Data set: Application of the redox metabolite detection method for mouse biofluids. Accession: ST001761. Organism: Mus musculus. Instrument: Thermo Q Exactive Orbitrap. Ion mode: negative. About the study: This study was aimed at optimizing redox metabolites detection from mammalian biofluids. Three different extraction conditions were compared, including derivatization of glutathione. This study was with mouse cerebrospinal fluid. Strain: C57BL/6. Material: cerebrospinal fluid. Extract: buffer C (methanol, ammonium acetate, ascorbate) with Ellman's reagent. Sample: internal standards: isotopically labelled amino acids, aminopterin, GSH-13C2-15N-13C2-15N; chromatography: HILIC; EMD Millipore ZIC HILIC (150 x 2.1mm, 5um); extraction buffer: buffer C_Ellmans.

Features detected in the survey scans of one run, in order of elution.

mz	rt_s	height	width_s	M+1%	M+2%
100.988	1133	2.8e5	9	-	-
89.026	1133	2.7e5	20	-	-
293.181	1133	1.1e5	57	-	-
213.986	1133	9.4e4	30	-	-
154.951	1133	9.1e4	36	-	-
138.022	1135	9.4e4	6	-	-
101.026	1135	9.0e4	6	-	-
246.935	1136	8.1e4	37	-	-
91.024	1138	6.5e5	8	-	-
154.963	1138	7.3e4	17	-	-
328.886	1139	7.5e4	39	-	-
257.987	1139	6.8e4	5	-	-
115.006	1139	6.5e4	21	-	-
116.931	1141	6.5e4	27	-	-
76.971	1142	1.4e5	20	-	-
100.987	1144	5.8e5	6	-	-
262.913	1144	7.8e4	32	-	-
291.900	1145	7.4e4	15	-	-
101.026	1147	9.7e4	9	-	-
166.057	1147	6.6e4	51	-	-
115.078	1148	2.7e5	8	-	-
344.883	1148	8.3e4	12	-	-
364.880	1148	7.9e4	14	-	-
397.866	1148	7.0e4	12	-	-
96.980	1148	6.0e4	89	-	-
111.011	1150	1.3e5	24	-	-
255.237	1151	3.3e5	80	-	-
135.032	1151	3.2e5	12	-	-
311.897	1151	7.7e4	11	-	-
129.058	1151	6.9e4	60	-	-
356.892	1151	6.8e4	6	-	-
118.043	1151	6.3e4	116	-	-
94.985	1153	1.2e5	6	-	-
122.973	1153	7.5e4	5	-	-
88.006	1154	8.5e4	77	-	-
91.023	1156	8.4e5	15	-	-
89.026	1156	2.8e5	15	-	-
120.974	1156	1.3e5	56	-	-
99.011	1156	1.0e5	23	-	-
143.110	1157	4.7e5	30	-	-
115.078	1157	2.9e5	15	8	-
165.043	1157	2.3e5	35	-	-
171.141	1157	2.2e5	36	-	-
117.021	1157	1.8e5	12	-	-
199.174	1157	1.8e5	69	-	-
138.022	1157	1.3e5	53	-	-
105.021	1157	1.2e5	57	-	-
93.036	1157	1.1e5	33	-	-
115.042	1157	1.0e5	57	-	-
80.013	1157	1.0e5	11	-	-
185.114	1157	8.6e4	53	-	-
171.106	1157	8.5e4	74	-	-
73.031	1157	7.1e4	100	-	-
966.026	1157	6.9e4	18	-	-
158.129	1157	6.4e4	113	-	-
161.012	1157	6.2e4	80	-	-
91.023	1159	6.8e5	6	-	-
144.977	1159	3.1e5	9	-	-
121.031	1159	2.4e5	12	-	-
96.989	1159	1.9e5	9	-	-
80.966	1160	1.4e5	42	-	-
110.026	1162	2.2e5	38	-	-
128.037	1162	1.5e5	12	-	-
99.010	1162	9.7e4	12	-	-
169.995	1162	8.4e4	80	-	-
95.982	1162	8.4e4	33	-	-
136.043	1162	6.0e4	72	-	-
122.972	1163	2.4e5	6	-	-
140.983	1163	1.9e5	6	-	-
686.287	1163	7.7e4	27	-	-
100.983	1163	6.5e4	9	-	-
228.929	1165	2.2e5	8	-	-
122.966	1165	2.2e5	6	-	-
789.417	1165	1.3e5	33	-	-
151.042	1165	1.1e5	50	-	-
94.994	1166	2.5e5	17	-	-
144.977	1168	4.9e5	6	-	-
135.031	1168	2.3e5	23	-	-
76.971	1168	1.4e5	21	-	-
96.989	1169	4.3e5	17	-	-
141.983	1169	6.4e4	33	-	-
802.748	1171	1.4e5	35	-	-
754.096	1171	1.3e5	33	-	-
895.383	1171	1.3e5	32	-	-
87.046	1171	1.2e5	24	-	-
803.082	1171	6.2e4	30	-	-
144.977	1172	5.2e5	14	-	-
685.786	1172	3.7e5	35	-	-
860.062	1172	1.9e5	35	-	-
683.451	1172	1.0e5	32	-	-
792.254	1172	7.3e4	33	-	-
878.224	1172	6.3e4	24	-	-
187.958	1174	9.5e4	29	-	-
732.103	1174	8.6e4	20	-	-
84.011	1174	8.0e4	89	-	-
188.949	1174	7.9e4	8	-	-
188.933	1174	7.5e4	17	-	-
80.013	1175	2.0e5	23	-	-
207.956	1175	9.7e4	27	-	-
190.946	1175	8.4e4	29	-	-
739.270	1175	6.5e4	36	-	-
772.258	1175	6.0e4	35	95	-
229.937	1177	2.4e5	24	-	-
177.095	1177	1.5e5	69	14	-
168.085	1177	1.0e5	72	-	-
228.922	1177	9.7e4	14	-	-
864.733	1177	8.1e4	36	-	-
719.273	1177	7.1e4	27	101	-
296.911	1177	7.0e4	24	-	-
237.935	1177	6.1e4	20	-	-
877.722	1179	2.3e5	32	-	-
128.037	1179	1.7e5	21	-	-
950.702	1179	1.4e5	35	-	-
93.036	1179	1.1e5	32	-	-
99.010	1179	1.1e5	9	-	-
402.877	1179	7.8e4	27	-	-
100.003	1179	7.1e4	33	-	-
506.838	1180	1.0e6	29	6	-
824.738	1180	8.6e5	35	10	-
157.126	1180	5.0e5	66	-	-
738.769	1180	3.5e5	35	-	-
559.822	1180	3.3e5	38	-	-
122.972	1180	2.4e5	6	-	-
228.940	1180	2.2e5	6	-	-
897.718	1180	2.0e5	35	-	-
228.943	1180	1.9e5	6	-	-
100.983	1180	1.9e5	6	-	-
873.392	1180	1.9e5	33	-	-
228.924	1180	1.7e5	8	-	-
122.964	1180	1.5e5	6	-	-
111.010	1180	1.5e5	27	-	-
401.374	1180	1.3e5	29	-	-
348.392	1180	1.3e5	27	-	-
652.798	1180	1.3e5	32	-	-
171.963	1180	1.2e5	30	-	-
277.928	1180	1.1e5	24	-	-
100.990	1180	1.1e5	5	-	-
484.856	1180	8.8e4	21	-	-
202.955	1180	8.4e4	29	-	-
306.925	1180	7.8e4	36	-	-
480.858	1180	7.6e4	23	-	-
293.923	1180	7.6e4	26	-	-
208.956	1180	7.2e4	27	-	-
666.290	1180	7.1e4	35	-	-
204.973	1180	7.0e4	24	-	-
256.929	1180	6.6e4	24	-	-
74.992	1180	6.4e4	50	-	-
261.152	1180	6.4e4	23	-	-
134.987	1180	6.2e4	47	-	-
633.802	1180	6.1e4	3	-	-
771.757	1182	3.0e5	36	-	-
983.687	1182	1.0e5	33	-	-
825.239	1182	6.9e4	33	127	-
142.984	1182	6.7e4	30	-	-
124.973	1182	5.8e4	30	-	-
91.023	1183	7.7e5	8	-	-
838.071	1183	1.6e5	33	-	-
758.767	1183	1.1e5	36	-	-
123.972	1183	8.0e4	30	-	-
970.699	1183	7.2e4	36	-	-
718.772	1185	6.2e5	36	-	-
930.704	1185	5.1e5	35	-	-
96.989	1185	4.5e5	5	-	-
791.752	1185	3.0e5	35	12	-
153.998	1185	2.1e5	35	-	-
80.013	1185	1.9e5	5	-	-
908.716	1185	1.6e5	35	-	-
129.094	1185	1.4e5	56	-	-
767.427	1185	1.2e5	21	-	-
314.904	1185	1.1e5	12	-	-
190.957	1185	7.1e4	26	-	-
368.889	1185	6.5e4	26	-	-
613.809	1186	8.4e4	34	-	-
200.960	1186	8.3e4	39	-	-
966.029	1186	7.5e4	12	-	-
359.896	1186	6.8e4	18	-	-
143.074	1186	5.9e4	91	-	-
546.831	1188	6.7e5	31	-	-
230.938	1188	1.7e5	24	-	-
944.037	1188	9.9e4	33	-	-
613.307	1188	6.6e4	29	-	-
372.899	1188	5.9e4	46	-	-
440.894	1189	9.1e4	3	-	-
166.962	1189	8.6e5	8	-	-
228.925	1189	3.1e5	5	-	-
175.030	1189	2.9e5	8	-	-
162.970	1189	2.2e5	5	-	-
80.014	1189	1.7e5	8	-	-
228.918	1189	1.4e5	5	-	-
188.929	1189	1.2e5	6	-	-
334.883	1189	1.1e5	6	-	-
151.044	1189	1.1e5	6	-	-
206.962	1189	1.0e5	8	-	-
294.893	1189	1.0e5	6	-	-
228.966	1189	6.6e4	8	-	-
96.992	1191	3.5e5	5	-	-
115.081	1191	2.6e5	8	-	-
89.027	1191	2.1e5	5	-	-
230.944	1191	1.1e5	6	-	-
233.164	1191	7.8e4	26	-	-
368.898	1191	6.4e4	3	-	-
402.888	1191	6.2e4	5	-	-
336.913	1192	6.4e4	5	-	-
228.927	1192	2.8e5	3	-	-
121.035	1192	2.2e5	8	-	-
110.029	1192	1.8e5	8	-	-
128.041	1192	1.5e5	8	-	-
111.013	1192	1.1e5	8	-	-
80.968	1192	1.1e5	8	-	-
87.048	1192	1.1e5	9	-	-
228.920	1192	8.5e4	3	-	-
228.960	1192	8.1e4	3	-	-
944.067	1192	7.8e4	9	-	-
235.179	1192	6.9e4	8	-	-
264.170	1192	6.6e4	6	-	-
312.934	1193	3.0e5	5	-	-
294.932	1193	1.3e5	5	-	-
440.883	1194	9.0e5	8	-	-
612.829	1194	8.5e5	6	6	3
100.993	1194	8.2e5	6	-	-
506.856	1194	5.5e5	9	7	-
665.814	1194	3.2e5	6	9	-
632.826	1194	2.9e5	6	-	-
685.813	1194	2.6e5	6	13	-
100.995	1194	2.2e5	6	-	-
117.024	1194	1.4e5	8	-	-
334.930	1194	1.3e5	5	-	-
400.911	1194	1.3e5	3	-	-
129.024	1194	1.3e5	14	-	-
162.977	1194	1.2e5	5	-	-
272.934	1194	1.1e5	12	-	-
652.824	1194	1.0e5	6	-	-
233.167	1194	9.7e4	8	-	-
297.061	1194	9.5e4	12	-	-
188.960	1194	9.2e4	5	-	-
246.954	1194	7.2e4	9	-	-
335.916	1194	7.0e4	8	-	-
633.328	1194	5.9e4	9	-	-
334.901	1195	1.3e5	9	-	-
294.909	1195	9.1e4	5	-	-
683.477	1195	6.3e4	6	-	-
96.993	1195	2.3e5	9	-	-
154.004	1195	2.0e5	8	-	-
165.027	1195	1.4e5	23	-	-
281.262	1195	1.1e5	8	20	-
168.089	1195	9.4e4	9	-	-
266.942	1195	7.8e4	14	-	-
200.966	1195	7.5e4	18	-	-
222.926	1195	6.8e4	8	-	-
134.992	1195	6.7e4	27	-	-
91.026	1197	7.2e5	11	-	-
255.245	1197	3.0e5	8	-	-
135.036	1197	2.5e5	17	-	-
228.934	1197	2.1e5	4	-	-
199.179	1197	1.8e5	21	16	-
147.037	1197	1.5e5	9	-	-
579.839	1197	9.5e4	14	-	-
227.213	1197	9.3e4	8	-	-
156.950	1197	8.7e4	23	-	-
196.993	1197	8.6e4	18	-	-
754.122	1197	6.0e4	11	-	-
115.081	1198	2.6e5	11	-	-
129.098	1198	1.2e5	17	-	-
151.047	1198	1.0e5	29	-	-
293.190	1198	7.4e4	8	15	-
294.915	1200	8.9e5	3	-	-
312.926	1200	4.6e5	3	-	-
122.970	1200	3.9e5	5	-	-
166.965	1200	3.4e5	9	-	-
140.981	1200	3.2e5	6	-	-
188.942	1200	2.9e5	6	-	-
91.024	1200	1.4e5	6	-	-
185.120	1200	7.4e4	17	-	-
347.891	1200	6.2e4	5	-	-
244.916	1200	6.0e4	5	-	-
440.866	1200	5.9e4	8	-	-
400.879	1201	5.3e5	4	-	-
228.937	1201	4.1e5	3	-	-
268.935	1201	3.1e5	5	-	-
91.026	1201	6.7e5	12	-	-
100.987	1201	3.6e5	6	-	-
228.949	1201	2.3e5	6	-	-
101.065	1201	1.2e5	14	-	-
334.924	1201	1.1e5	6	-	-
410.979	1201	1.1e5	9	-	-
294.927	1201	8.1e4	8	-	-
400.860	1201	7.3e4	2	-	-
80.015	1201	7.0e4	11	-	-
264.173	1201	6.9e4	14	-	-
347.915	1201	5.9e4	6	-	-
143.114	1203	4.2e5	8	12	-
220.188	1203	2.2e5	17	-	-
157.094	1203	6.2e4	30	-	-
128.041	1204	1.6e5	17	-	-
117.025	1204	1.5e5	15	-	-
135.977	1204	1.4e5	15	-	-
80.969	1204	1.3e5	14	-	-
93.038	1204	1.1e5	11	-	-
87.049	1204	1.0e5	14	-	-
400.903	1204	1.0e5	5	-	-
99.013	1204	9.8e4	14	-	-
364.889	1204	6.6e4	11	-	-
256.248	1204	6.4e4	15	-	-
94.996	1206	2.8e5	6	-	-
147.036	1206	1.3e5	12	-	-
122.972	1207	8.8e5	6	-	-
400.885	1207	8.1e5	5	-	-
175.032	1207	6.0e5	8	-	-
157.129	1207	4.2e5	6	-	-
154.003	1207	3.6e5	9	-	-
440.880	1207	3.5e5	6	-	-
143.113	1207	3.3e5	5	-	-
367.898	1207	3.2e5	5	-	-
197.995	1207	3.1e5	18	-	-
306.998	1207	2.6e5	5	-	-
116.964	1207	1.6e5	12	-	-
416.965	1207	1.6e5	3	25	-
129.025	1207	1.3e5	11	-	-
170.000	1207	1.2e5	17	-	-
456.959	1207	1.0e5	3	-	-
219.978	1207	9.7e4	5	-	-
198.013	1207	9.0e4	15	-	-
237.134	1207	6.6e4	9	-	-
343.982	1207	6.4e4	5	-	-
840.739	1207	5.9e4	8	-	-
410.978	1208	7.9e4	9	-	-
94.997	1209	3.4e5	8	-	-
76.973	1209	1.3e5	8	-	-
95.985	1209	8.0e4	21	-	-
355.887	1209	8.0e4	11	-	-
116.934	1209	7.7e4	15	-	-
400.890	1210	5.4e5	6	4	-
94.998	1210	3.2e5	6	-	-
347.904	1210	1.7e5	5	-	-
506.859	1210	1.6e5	5	-	-
612.830	1210	1.5e5	5	-	-
120.978	1210	1.1e5	20	-	-
408.878	1210	1.1e5	5	-	-
115.045	1210	9.7e4	20	-	-
154.022	1210	8.0e4	30	-	-
355.892	1210	7.9e4	6	-	-
410.982	1210	6.7e4	12	-	-
171.111	1210	6.4e4	30	-	-
628.804	1211	7.9e4	8	-	-
157.131	1212	4.6e5	14	-	-
143.115	1212	4.2e5	11	-	-
255.245	1212	2.4e5	5	-	-
89.029	1212	2.4e5	8	-	-
111.014	1212	1.3e5	18	-	-
93.039	1212	1.1e5	8	-	-
101.066	1212	1.0e5	9	-	-
268.938	1212	1.0e5	8	-	-
408.873	1212	9.5e4	8	-	-
562.826	1212	7.9e4	8	-	-
228.944	1213	7.4e5	9	-	-
244.918	1213	2.1e5	5	-	-
220.189	1213	1.7e5	5	-	-
456.856	1213	1.3e5	9	-	-
101.030	1213	1.0e5	11	-	-
297.060	1213	8.1e4	11	-	-
522.833	1213	7.5e4	9	-	-
161.017	1213	7.2e4	30	-	-
375.888	1213	6.0e4	8	-	-
334.917	1215	2.6e5	6	-	-
294.921	1215	1.9e5	9	-	-
129.026	1215	1.4e5	11	-	-
312.933	1215	1.0e5	6	-	-
99.014	1215	9.8e4	6	-	-
227.215	1215	9.6e4	6	-	-
196.994	1215	8.4e4	12	-	-
293.193	1215	8.3e4	11	-	-
268.940	1215	8.0e4	6	-	-
307.004	1215	7.9e4	5	-	-
233.166	1215	6.6e4	14	-	-
396.980	1215	6.5e4	12	-	-
94.998	1216	3.2e5	5	-	-
105.025	1216	7.8e4	5	-	-
255.248	1217	2.4e5	11	19	-
281.266	1217	8.4e4	6	-	-
116.966	1218	2.9e5	6	-	-
244.920	1218	2.4e5	6	-	-
135.978	1218	1.8e5	11	-	-
110.030	1218	1.5e5	9	-	-
128.042	1218	1.4e5	11	-	-
177.100	1218	1.3e5	30	17	-
168.090	1218	8.5e4	8	-	-
138.948	1218	8.1e4	14	-	-
191.030	1218	8.0e4	15	-	-
72.973	1218	8.0e4	6	-	-
185.121	1218	6.5e4	14	-	-
220.901	1218	6.2e4	5	-	-
255.245	1219	2.3e5	9	-	-
310.893	1219	2.0e5	14	-	-
93.040	1219	1.0e5	8	-	-
227.213	1219	8.7e4	15	-	-
281.262	1219	7.4e4	17	-	-
432.839	1219	7.3e4	11	-	-
237.136	1219	6.8e4	12	21	-
311.184	1219	6.8e4	12	19	-
91.026	1221	6.3e5	8	-	-
